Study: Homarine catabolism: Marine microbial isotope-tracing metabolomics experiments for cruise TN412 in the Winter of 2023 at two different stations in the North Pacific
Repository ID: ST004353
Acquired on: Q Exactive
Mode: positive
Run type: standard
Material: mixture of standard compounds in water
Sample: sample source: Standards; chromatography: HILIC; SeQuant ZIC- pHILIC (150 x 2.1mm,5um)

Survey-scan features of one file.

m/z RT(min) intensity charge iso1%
136.062 8.98 5.9e5 - -
168.946 8.98 5.8e5 - -
125.071 8.98 5.8e5 - -
113.071 8.98 5.7e5 - -
125.082 8.98 5.1e5 - -
234.918 8.98 4.9e5 - -
103.087 8.98 4.2e5 - -
111.056 8.98 4.1e5 - -
165.114 8.98 4.1e5 - -
84.045 8.98 3.1e5 - -
139.050 9.01 1.1e8 1 7
121.040 9.01 5.4e6 1 7
93.045 9.01 1.9e6 1 7
140.047 9.02 8.9e5 - -
389.031 9.02 3.5e5 - -
122.032 9.12 7.8e5 - -
121.032 9.13 8.8e7 1 4
72.081 9.15 2.2e6 1 4
118.087 9.16 7.1e6 1 6
148.097 9.16 5.0e6 1 6
179.085 9.16 3.3e5 - -
88.076 9.18 4.8e5 - -
160.097 9.19 1.3e8 1 8
161.094 9.19 4.9e5 - -
218.150 9.22 6.5e5 - -
118.065 9.27 1.3e6 - -
98.072 9.27 7.2e5 - -
112.087 9.27 6.1e5 - -
179.005 9.27 4.2e5 - -
97.077 9.27 3.9e5 - -
204.123 9.27 3.7e5 - -
110.072 9.27 3.6e5 - -
122.072 9.27 3.3e5 - -
140.082 9.27 3.2e5 - -
130.086 9.33 3.7e7 1 7
212.095 9.33 1.6e7 1 7
84.081 9.33 6.9e6 1 6
380.067 9.33 5.9e5 1 10
206.103 9.46 7.0e5 1 10
85.029 9.46 4.6e5 1 5
131.070 9.46 3.7e5 1 6
87.045 9.50 7.2e5 1 5
73.077 9.53 8.4e6 - -
98.072 9.53 5.7e6 - -
112.087 9.53 5.2e6 - -
101.071 9.53 3.1e6 - -
97.077 9.53 2.5e6 - -
140.082 9.53 2.0e6 - -
110.072 9.53 1.8e6 - -
179.005 9.53 1.8e6 - -
102.067 9.53 1.5e6 - -
204.123 9.53 1.5e6 - -
137.082 9.53 1.5e6 - -
124.087 9.53 1.4e6 - -
87.092 9.53 1.2e6 - -
62.982 9.53 1.1e6 - -
122.072 9.53 1.1e6 - -
85.077 9.53 9.8e5 - -
136.087 9.53 9.2e5 - -
117.066 9.53 8.5e5 - -
114.066 9.53 8.3e5 - -
84.056 9.53 7.7e5 - -
123.067 9.53 7.5e5 - -
166.123 9.53 7.4e5 - -
99.056 9.53 7.1e5 - -
95.061 9.53 7.0e5 - -
136.062 9.53 6.3e5 - -
113.071 9.53 6.3e5 - -
126.066 9.53 6.2e5 - -
111.092 9.53 6.1e5 - -
218.139 9.53 5.9e5 - -
75.056 9.53 5.7e5 - -
89.072 9.53 5.1e5 - -
125.071 9.53 5.0e5 - -
125.082 9.53 5.0e5 - -
128.082 9.53 5.0e5 - -
168.946 9.53 4.7e5 - -
127.087 9.53 4.1e5 - -
166.098 9.53 4.0e5 - -
165.114 9.53 3.9e5 - -
172.108 9.53 3.7e5 - -
138.066 9.53 3.5e5 - -
111.056 9.53 3.5e5 - -
103.087 9.53 3.4e5 - -
157.097 9.53 3.3e5 - -
257.100 9.56 4.6e5 1 11
366.051 9.66 8.8e5 1 8
116.071 9.68 3.9e7 1 5
70.066 9.70 4.1e6 1 4
182.081 9.82 3.7e6 1 11
136.076 9.82 1.2e6 1 10
123.044 9.82 5.5e5 - -
91.055 9.82 4.0e5 1 10
165.055 9.83 8.4e5 1 11
119.049 9.83 3.6e5 1 10
84.081 9.87 3.7e6 1 6
189.123 9.88 3.5e7 1 9
211.105 9.88 3.6e6 - -
126.092 9.88 1.4e6 1 7
232.118 9.95 2.6e6 1 11
